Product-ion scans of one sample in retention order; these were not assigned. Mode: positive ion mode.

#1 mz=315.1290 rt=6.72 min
110.1032 3
157.0654 6
157.1021 3
171.0869 4
182.1219 3
187.0752 100
188.0765 13
188.0879 4
189.1185 3
199.0784 18
200.1562 3
213.0874 3
213.0977 20
227.1433 4
246.1396 7
246.1517 5
246.1630 3
251.1522 7
252.1321 6
256.1777 3
270.1953 4
298.2482 4

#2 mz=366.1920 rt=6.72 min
83.0895 18
112.1107 45
116.0677 22
181.1757 16
221.0850 29
235.1304 16
236.2820 29
239.0933 24
248.0948 15
257.1887 16
268.1736 16
268.2298 100
285.1703 18
291.1887 20
291.1983 26
291.2400 18
306.1984 16
321.1682 24
328.2498 47
329.2199 20
349.1910 16
349.2020 25

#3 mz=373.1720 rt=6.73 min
133.0694 27
175.1242 33
205.1368 10
207.1210 14
216.0969 11
219.1083 20
221.0488 14
245.2055 13
256.1723 14
266.9987 10
283.0368 15
283.1057 16
326.1794 12
329.2064 18
330.2132 14
331.2207 14
332.1917 100
332.2446 16
333.1647 17
333.1935 10
337.1942 13
356.1836 12

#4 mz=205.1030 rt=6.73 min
55.0574 3
78.0319 46
78.0371 39
83.0797 3
83.0869 4
83.0953 11
93.0703 3
95.0941 4
97.9695 3
103.0428 3
105.0456 10
106.0291 100
106.0559 5
121.0336 8
123.0521 19
128.0632 3
132.0529 5
145.1028 5
149.1325 3
176.0672 4
189.1262 3
190.0814 11

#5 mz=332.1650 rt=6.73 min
111.0449 3
134.0953 5
135.0767 3
135.0844 3
147.0795 2
149.0967 4
169.1074 3
204.1783 21
205.0938 3
205.1776 4
211.1200 3
213.1051 3
231.1100 2
245.1996 3
250.1065 5
250.1818 100
250.2025 5
251.1804 6
268.1795 3
268.1944 3
290.1884 4
304.1461 7

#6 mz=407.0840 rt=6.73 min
117.0419 16
119.0904 16
164.1089 18
184.0788 13
198.9642 100
199.9731 20
210.1112 15
220.1323 29
233.0700 13
242.9464 41
242.9589 42
254.2197 15
259.0878 16
277.2319 17
279.2170 16
325.0379 76
326.0284 23
345.1104 15
364.2088 18
367.1439 26
389.2373 16
390.2784 16

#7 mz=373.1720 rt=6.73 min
107.0460 23
157.0948 24
164.1079 21
190.1376 27
208.0976 21
235.1007 29
245.2165 36
251.0884 28
263.1316 21
274.0922 29
274.9970 21
283.2130 22
286.2192 100
287.2185 37
291.1640 29
329.2083 29
332.1904 91
332.2087 62
332.2260 48
332.2513 59
333.2012 62
355.1946 22

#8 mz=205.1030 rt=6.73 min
78.0328 93
78.0382 25
79.0403 8
83.0873 25
91.0533 4
92.0610 6
105.0422 14
105.0786 12
106.0281 100
107.0299 11
108.9451 5
118.9638 4
121.0344 5
122.0743 5
123.0115 7
123.0509 10
123.0564 9
145.0726 4
164.1721 6
178.0709 3
189.0697 6
203.0713 4

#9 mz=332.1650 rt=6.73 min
119.0733 8
148.1204 7
166.1209 9
173.0965 7
177.0520 6
178.0823 7
179.0973 7
190.0711 10
204.1694 11
204.1839 16
205.0940 6
205.1058 6
214.1709 6
250.1126 6
250.1830 100
250.2046 10
251.1863 12
251.1979 10
269.1942 6
286.2039 12
290.2044 6
290.2167 8

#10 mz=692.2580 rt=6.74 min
105.0322 5
120.0780 5
146.0609 52
224.1077 28
232.1099 11
252.1001 7
260.1027 74
261.0844 6
261.1115 4
265.0957 5
276.0972 5
279.0950 6
296.1287 7
322.1056 4
379.1320 6
396.1503 5
396.1628 5
397.1491 6
397.1656 8
424.1513 19
441.1780 100
442.1828 20

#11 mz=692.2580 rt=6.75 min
105.0409 3
146.0529 10
146.0609 38
191.1325 3
224.1068 22
232.1062 4
252.1074 15
260.1044 57
279.1044 4
296.1247 3
322.1108 3
362.1025 5
378.1437 5
397.1600 3
398.1675 4
424.1486 12
425.1712 3
428.1886 4
441.1787 100
442.1725 5
442.1846 13
512.1791 3

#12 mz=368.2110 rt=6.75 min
112.1196 37
120.0085 39
138.9827 33
140.9774 30
147.1019 51
149.0237 46
188.0742 29
191.1268 45
202.1357 100
203.1296 26
213.1715 53
220.1931 100
229.1495 28
246.1393 51
262.1204 30
268.0910 36
280.2202 29
287.1709 47
302.1524 44
321.1512 28
324.2750 41
333.1717 34

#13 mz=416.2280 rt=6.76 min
120.0070 14
161.0461 32
202.0855 100
203.0927 7
239.0153 3
243.1258 96
244.1261 8
284.1633 61
285.1693 6
293.1371 8
321.0876 6
334.1768 12
334.1906 3
334.6745 4
334.6859 2
335.1754 2
375.2180 50
375.7171 23
376.2195 10
403.1688 17
403.1831 4
404.1632 3

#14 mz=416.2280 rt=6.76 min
120.0037 7
120.0109 12
161.0466 22
202.0854 79
202.0954 20
203.0906 11
203.1015 4
243.1265 100
244.1207 4
244.1343 5
284.1627 63
285.1694 13
321.0907 8
334.1740 11
334.1894 3
334.6817 7
375.2120 24
375.2262 13
375.7245 10
376.2212 3
376.2425 3
403.1678 19

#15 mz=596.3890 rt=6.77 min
83.0909 4
139.9209 3
183.1116 6
244.1435 2
265.0115 2
265.1909 100
266.1980 14
286.2141 3
286.2270 4
287.1745 10
287.1877 4
288.1777 2
331.2312 7
331.2508 4
332.2197 21
332.2367 10
332.2543 5
333.2444 2
444.7264 2
511.1530 3
588.3279 2
596.3979 3

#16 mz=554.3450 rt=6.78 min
149.0227 6
160.0592 6
229.0636 9
256.0248 5
263.0975 4
265.1099 19
277.0491 4
280.9934 6
287.1689 51
287.1845 57
288.1779 100
289.1800 83
290.1679 6
290.1878 8
314.0457 6
384.1860 9
411.0532 6
426.2633 4
457.1417 5
526.2355 5
527.2974 6
538.1684 8

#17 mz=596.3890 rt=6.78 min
183.1169 9
265.1907 100
266.1949 7
286.1580 4
286.2236 8
287.1626 5
287.1738 20
288.1832 5
331.2362 8
331.2489 7
332.2011 8
332.2238 30
333.2260 13
333.2406 11
363.1562 7
366.7122 5
489.2969 5
499.3081 4
508.2019 5
512.1552 4
572.2571 7
596.3885 5

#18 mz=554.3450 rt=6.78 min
102.0539 11
207.0659 12
260.1093 10
266.1103 17
287.1743 100
287.1844 32
288.1785 53
288.2284 13
289.1842 12
289.1952 11
296.1725 10
300.1701 10
336.2963 14
397.0306 14
408.0152 16
411.0509 14
453.0904 10
456.2308 13
462.2555 24
518.7742 14
526.7908 10
542.5608 10

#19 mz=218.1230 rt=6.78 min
91.0552 100
92.0620 6
93.0708 4
94.9008 4
94.9083 4
95.0068 4
103.0577 4
106.0748 11
119.0875 8
121.0671 4
130.0670 7
131.0891 14
136.0755 20
136.9918 5
143.0484 7
144.0805 8
145.0647 4
153.0111 6
159.1199 7
177.0607 4
190.0921 15
201.0460 9

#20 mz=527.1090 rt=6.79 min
131.0765 23
149.0222 49
149.0285 27
153.0955 17
175.9826 16
194.1798 15
207.0645 20
214.1175 21
233.1131 16
240.2400 30
255.1524 15
263.0448 16
265.1019 24
265.1180 100
266.1143 56
287.1812 44
358.1510 16
402.0935 17
410.2026 20
439.7281 19
445.2220 20
511.2287 20

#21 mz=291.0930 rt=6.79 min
77.0360 2
77.0416 5
105.0331 100
109.0666 5
136.1270 2
143.0833 2
143.0874 4
154.1255 2
159.1161 2
161.0741 2
161.0963 4
171.0777 2
173.0569 17
173.0658 8
174.0646 2
174.0751 3
185.0963 22
192.0992 2
245.1951 4
246.1955 2
246.2228 2
255.1116 2

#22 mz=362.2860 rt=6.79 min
91.0554 15
99.0542 8
99.0618 6
112.1140 4
121.0391 6
135.0835 10
146.0687 4
150.1314 5
181.1352 100
182.1367 5
244.1318 4
263.2155 7
264.1253 4
270.2303 5
270.2444 18
271.2490 4
285.1603 7
302.2122 4
303.2018 5
321.1393 8
322.1761 4
328.2575 5

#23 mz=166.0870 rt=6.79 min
55.0549 8
83.0105 5
84.9601 100
84.9697 16
91.0528 9
93.0692 5
94.0386 4
108.0800 5
114.0333 8
120.0766 4
121.0906 4
122.0969 4
124.0640 4
137.9956 4
140.0493 4
141.0721 5
149.1138 5
163.0624 15
164.0578 5

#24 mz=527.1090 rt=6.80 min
149.0301 28
207.0662 24
225.1723 13
237.0584 5
265.1099 100
266.1132 6
279.2147 5
287.1445 5
312.2285 5
313.1042 8
325.2120 6
345.1413 5
368.2691 6
382.1490 7
387.1768 5
388.1597 6
406.6964 6
446.1500 5
455.1367 7
468.1516 8
491.2558 8
510.3275 9

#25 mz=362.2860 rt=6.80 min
91.0559 14
91.0633 5
103.0581 5
116.0774 6
149.0963 6
181.1355 100
182.1473 6
193.0518 6
193.1080 5
208.0980 6
256.8334 6
268.2161 8
268.2319 12
270.2387 20
270.2503 30
271.2534 6
304.2147 8
318.1859 6
322.1402 5
322.1747 5
328.2001 8
328.2448 9

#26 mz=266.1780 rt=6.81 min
81.0706 37
93.0694 34
93.0751 88
100.1113 29
100.1163 33
121.0321 31
121.0398 40
121.0970 28
138.1244 100
138.1344 41
149.0291 47
150.0291 48
153.0746 28
161.1419 29
166.1305 53
178.1288 38
183.1187 30
185.0745 50
207.0248 34
207.0362 96
209.0267 37
209.0368 41

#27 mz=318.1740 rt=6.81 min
119.0874 33
153.1003 39
154.1052 26
157.0992 20
159.1188 90
159.1249 34
173.0269 20
173.0374 20
173.0965 26
173.1314 37
191.1047 20
191.1160 38
203.1445 23
204.1058 33
218.0385 34
218.0980 25
229.1597 24
236.1628 100
236.1945 31
277.1345 33
300.2731 23
301.2294 37

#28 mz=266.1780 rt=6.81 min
85.0645 32
106.0809 21
139.1102 27
145.0773 49
149.0211 32
149.0285 21
150.0253 45
150.0337 55
151.0330 34
151.0960 25
167.0783 21
182.1575 22
190.9975 24
207.0317 100
207.0474 22
207.0653 33
208.0725 52
209.0314 59
209.0443 44
222.1249 41
222.1358 20
237.1586 24

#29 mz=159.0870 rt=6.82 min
79.0536 4
91.0555 20
103.0531 14
105.0708 44
115.0551 44
115.0673 6
116.0553 6
116.0631 8
116.0704 7
117.0726 17
119.0828 4
128.0603 21
128.0679 21
129.0709 100
130.0678 9
130.0779 22
131.0824 9
131.0928 9
132.0850 4
142.0781 7
144.0945 24
145.1033 4

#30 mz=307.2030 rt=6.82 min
93.0716 8
98.0611 61
100.1136 38
100.1241 9
112.1128 8
117.0789 11
119.0901 9
123.1209 7
131.0890 6
133.1034 7
138.0726 9
143.0760 10
143.0864 32
145.1011 8
161.1307 8
162.1329 6
190.0746 7
198.0967 8
204.1843 6
225.1624 100
225.9284 6
226.1643 7

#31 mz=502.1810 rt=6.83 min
83.0851 4
97.0539 5
149.0222 8
170.9963 3
171.0044 3
175.0632 4
195.0723 3
207.0612 9
208.0813 6
229.0490 100
230.0481 10
230.0613 6
278.2317 3
279.1526 4
285.1652 3
296.1548 3
305.0996 5
331.1209 7
403.0933 4
403.1066 9
424.6592 3
493.7472 3

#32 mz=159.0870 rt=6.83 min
77.0364 8
77.0426 8
91.0552 48
92.0574 7
93.0701 7
105.0717 47
115.0484 14
115.0550 21
115.0605 17
116.0612 23
116.0678 7
117.0668 28
117.0809 11
119.0858 23
119.0912 9
128.0627 57
129.0699 100
130.0696 17
130.0791 18
131.0852 23
142.0737 7
144.0911 35

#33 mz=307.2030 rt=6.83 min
91.0552 10
98.0584 48
98.0647 27
100.1148 16
121.1118 10
136.1158 17
137.0989 13
138.9882 10
143.0786 10
143.0859 23
145.0948 11
147.0491 15
149.0526 12
149.0654 12
154.0544 10
163.1128 20
179.1222 10
221.1320 15
225.1574 100
246.1936 10
266.1684 11
289.2219 18

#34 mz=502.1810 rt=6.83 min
121.0296 10
147.0908 6
207.0649 15
229.0466 100
229.0588 27
230.0524 11
243.1063 8
264.2069 12
273.0874 9
277.2154 8
289.1759 8
297.1008 9
305.1075 9
331.1175 15
336.1856 9
403.0948 43
403.1121 16
421.9014 9
444.1870 9
474.7354 10
484.2323 7
485.2097 8

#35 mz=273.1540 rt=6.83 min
93.0706 100
100.1118 58
105.0699 98
114.0606 38
133.1059 49
143.0946 54
145.0746 30
145.1021 69
149.0672 41
150.1306 37
158.1066 35
159.1153 56
173.0524 30
181.0888 45
185.1038 30
191.0815 33
213.1273 31
214.1701 59
217.1064 34
231.1742 45
233.0498 30
256.2697 55

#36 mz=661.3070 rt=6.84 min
146.0612 78
205.0995 6
220.1711 60
221.1727 12
233.0912 100
248.1667 6
249.0834 6
265.0957 8
269.1212 7
282.1123 21
283.1085 7
325.1173 9
331.0691 7
369.1467 16
386.1903 10
393.2144 11
393.2285 7
414.1712 42
415.1661 9
585.1140 7
639.9846 7
661.3104 20

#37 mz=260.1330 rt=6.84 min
77.0403 5
105.0256 12
105.0359 91
105.0740 5
106.0440 8
110.1021 4
115.0524 28
115.0614 20
117.0693 12
117.0740 6
124.0389 6
133.0665 100
134.0729 5
135.1109 6
161.0598 87
162.0650 9
162.0729 7
162.0916 9
186.0997 4
201.0990 6
218.1436 6
225.2038 6

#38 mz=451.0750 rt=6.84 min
112.1134 9
149.0261 100
167.1074 8
171.0043 27
207.0622 40
207.0732 45
208.0740 8
229.0427 85
229.0556 79
230.0517 25
248.1994 23
257.1683 9
263.0837 11
263.0938 18
288.2022 10
309.1382 8
330.0200 8
334.2008 9
345.1086 8
361.3008 8
370.2119 16
388.2790 12

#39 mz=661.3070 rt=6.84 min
123.1199 9
146.0512 7
146.0630 25
177.1243 7
190.8348 7
220.1739 35
233.0908 100
233.1008 29
234.0919 6
248.1638 25
249.1698 15
269.1156 7
282.1108 17
343.2031 10
369.1391 9
392.2075 8
396.1602 9
414.1609 30
414.1768 13
415.1660 21
511.1696 7
519.2689 7

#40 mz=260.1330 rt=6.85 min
77.0394 9
93.0735 10
103.0561 11
105.0342 100
105.0390 58
106.0352 17
115.0602 43
117.0706 13
118.0770 8
119.0888 17
129.8652 7
133.0591 22
133.0665 94
136.0727 8
159.0193 23
159.1220 18
161.0453 11
161.0634 69
162.0658 20
178.9707 9
201.0418 7
231.0920 9

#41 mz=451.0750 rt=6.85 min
112.1072 11
113.0573 10
117.0694 13
135.0887 10
149.0262 68
168.1762 10
171.0047 53
207.0622 80
207.0744 40
229.0455 100
229.0601 26
235.0767 14
248.1957 15
263.0914 18
340.1079 32
370.2188 13
370.2370 12
388.2115 10
393.1072 13
408.1958 12
422.1906 12
434.2144 11

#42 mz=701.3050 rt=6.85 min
89.0669 1
149.0271 2
184.0802 1
345.2006 2
423.1167 1
423.2446 1
425.1565 1
433.2097 1
434.3148 1
486.2593 1
586.2952 1
601.6588 1
616.8683 1
641.7444 1
643.3176 1
645.3343 1
649.4728 1
673.3145 2
683.2037 1
683.2943 1
693.9669 1
701.3145 100

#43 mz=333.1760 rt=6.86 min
145.0997 14
157.1004 16
159.1143 17
159.1227 11
171.1165 27
173.1309 36
173.1405 11
185.1333 20
187.1494 17
189.0933 12
199.1489 41
204.9796 16
205.1210 33
231.1443 10
241.1935 100
242.1955 13
243.2097 15
245.1522 13
269.1920 31
287.2008 94
288.2043 17
315.1958 17

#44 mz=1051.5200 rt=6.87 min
135.0827 1
217.0972 2
308.0623 1
320.0328 1
454.1065 1
454.1246 1
489.1283 3
700.3337 1
707.3400 1
709.1204 1
784.0502 2
793.0333 2
815.2844 1
825.2755 2
855.3006 2
881.4147 2
970.9554 2
981.9022 1
1029.9718 3
1034.3676 2
1042.9454 2
1051.5120 100

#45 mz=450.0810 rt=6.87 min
121.0326 5
149.0231 67
150.0239 7
189.0535 8
204.9833 16
207.0654 80
208.0678 14
208.0803 4
245.0136 6
265.1140 8
266.1111 5
297.0373 33
352.9984 100
354.0007 14
355.0771 9
356.0888 5
357.0879 4
368.9694 6
411.0380 28
411.0539 11
412.0407 5
415.1330 8

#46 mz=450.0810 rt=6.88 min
121.0307 6
149.0219 94
150.0285 7
167.0318 5
173.1032 7
189.0533 17
204.9763 8
204.9909 8
207.0655 69
265.0954 6
265.1074 7
265.1159 6
281.0233 5
297.0420 41
309.0039 5
352.9975 100
354.0046 23
355.0783 8
356.0861 11
368.9771 10
393.0410 7
411.0399 28

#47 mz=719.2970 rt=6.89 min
289.1887 100
290.1945 11
453.1139 29
454.1074 2
454.1281 2
661.2607 9
662.2649 5
719.3016 80

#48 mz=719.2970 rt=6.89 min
289.1884 95
290.1895 10
337.0154 1
395.0673 2
453.1128 25
454.1154 5
661.2559 6
661.2796 3
662.2590 5
663.2467 1
719.3011 100

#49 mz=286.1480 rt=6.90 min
91.0451 31
97.1031 40
105.0663 45
105.0737 50
110.1113 31
119.0891 41
129.0729 26
133.1025 36
157.0985 37
159.1258 34
172.1085 59
175.1117 39
187.0754 37
187.1205 44
188.1367 37
204.1719 28
205.1712 100
211.1712 28
241.2316 57
242.1884 31
268.0896 28
268.2073 34

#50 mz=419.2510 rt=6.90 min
163.0624 1
204.1020 7
245.1411 28
286.1795 100
287.1825 5
293.1573 1
350.1761 2

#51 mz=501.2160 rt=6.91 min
112.1095 4
112.1173 11
140.1067 15
141.1113 3
149.0220 2
189.0501 2
207.0647 5
245.1386 17
286.1792 100
286.6954 8
287.1798 11
305.0998 2
331.1172 28
352.9946 9
369.1336 2
403.0988 18
411.0390 7
411.0587 3
412.0439 2
432.2586 3
469.0806 13
470.0769 3

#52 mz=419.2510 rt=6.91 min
163.0648 1
204.1008 7
245.1402 26
286.1791 100
287.1825 5
293.1581 2
350.1761 3

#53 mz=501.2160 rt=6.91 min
83.0870 3
112.1123 20
128.1065 3
140.1055 16
140.1143 3
207.0663 4
245.1391 10
256.1051 3
286.1800 100
287.1770 8
331.1181 21
352.9994 14
403.1005 23
403.1205 5
411.0230 3
411.0412 15
414.2073 3
432.2489 6
436.2175 3
469.0779 20
471.1772 3
501.2147 6

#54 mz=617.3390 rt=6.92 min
115.0731 3
149.0242 3
161.1281 3
209.1421 3
226.1027 4
263.1843 3
266.1084 3
285.0970 2
317.1758 2
324.6682 5
351.1587 100
351.1705 40
352.1791 6
388.1418 3
411.2851 3
475.1106 4
524.5128 3
556.2639 7
589.3306 3
599.1798 4
599.2206 2
617.3395 27

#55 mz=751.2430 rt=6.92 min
104.1129 9
128.1234 10
140.1080 12
293.2225 11
373.0894 15
426.9864 10
427.0109 73
427.0360 11
428.0213 24
485.0501 69
486.0509 19
486.0666 12
559.6503 9
581.1005 11
598.2258 10
630.8073 10
640.6033 10
692.2067 10
693.2044 100
693.2290 37
694.2193 33
742.8235 13

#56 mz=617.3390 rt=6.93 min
101.0726 14
107.0508 12
120.0889 13
140.1096 22
161.1097 11
161.1232 10
207.0649 23
226.1569 17
314.7818 12
315.1599 12
337.2536 10
351.1418 21
351.1595 100
351.1768 37
352.1564 32
352.1731 12
358.1477 11
367.1299 9
384.1524 9
480.1413 14
537.3159 9
617.3436 43

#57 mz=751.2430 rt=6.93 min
133.0932 30
177.1012 19
323.1273 39
374.2004 22
379.2121 25
397.1976 20
411.2604 22
427.0061 75
427.0316 44
455.0381 21
485.0508 80
612.1384 22
640.7522 20
693.1957 87
693.2215 100
693.2439 30
694.0667 32
694.2051 100
726.9254 20
728.8204 27
733.3882 24
751.2386 90

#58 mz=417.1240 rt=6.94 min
100.1101 32
136.0767 33
149.0238 100
151.0799 28
159.1190 24
171.0036 33
205.1294 25
207.0607 41
207.0701 54
211.1426 41
229.0461 92
229.0560 91
229.1429 77
262.1616 71
264.1926 22
281.0199 27
282.1115 24
345.0921 24
371.1604 27
371.2319 28
376.1830 27
376.2096 31

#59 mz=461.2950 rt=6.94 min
81.0338 7
84.0806 13
85.0915 3
125.1040 4
129.1084 3
162.1052 3
164.1077 37
165.1150 4
181.1289 4
181.1382 4
207.1077 5
225.1297 8
266.2468 7
267.2507 3
268.2646 5
329.2794 7
361.2829 9
361.2953 4
363.3003 95
364.3071 15
407.2940 100
408.2972 14

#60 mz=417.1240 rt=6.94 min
105.0675 77
124.0844 50
149.0280 57
161.0574 53
204.9842 55
207.0624 73
213.1232 83
233.1452 55
236.0806 82
240.1512 55
248.1017 55
273.2230 100
286.1457 62
318.0962 70
318.2018 72
359.0110 47
359.1018 48
373.2464 87
377.1802 65
381.1985 50
399.2787 53
400.2978 85

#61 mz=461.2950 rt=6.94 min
84.0816 48
164.1064 34
164.1143 13
165.1190 6
180.0975 6
181.1387 13
189.0595 11
207.1133 8
225.1219 21
225.1340 5
247.0934 8
266.2467 19
268.2603 8
268.2723 6
361.2859 25
361.3091 7
363.2939 50
363.3090 60
364.3051 27
382.7600 5
407.2895 100
408.2925 9

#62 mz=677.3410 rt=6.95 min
105.0357 9
120.0806 9
146.0613 16
177.1254 9
180.1151 11
182.0946 13
206.1616 9
217.1414 11
234.1481 24
234.1632 20
245.1295 100
246.1398 8
260.1217 12
281.1697 13
369.1854 9
426.1971 18
426.2138 13
427.2060 9
453.1201 12
462.8154 9
640.9380 9
660.3983 11

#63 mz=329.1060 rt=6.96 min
81.0709 4
84.0794 38
84.0864 25
113.0317 3
130.0824 5
130.0891 9
130.1008 3
162.9948 6
173.1081 3
183.1009 3
186.9052 3
204.9747 6
205.9843 4
206.9892 6
207.0649 3
248.1590 6
281.1345 3
284.1024 5
288.1744 4
288.1886 4
289.1883 100
312.2349 3

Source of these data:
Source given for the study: cover crops
Preparation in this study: Root exudates analyzed by UPLC coupled to Xevo G2-XS Q-TOF mass spectrometer in fast DDA mode.
Material: root exudate
Dataset: CoverCrop RootExudates LCMS/MS DDA
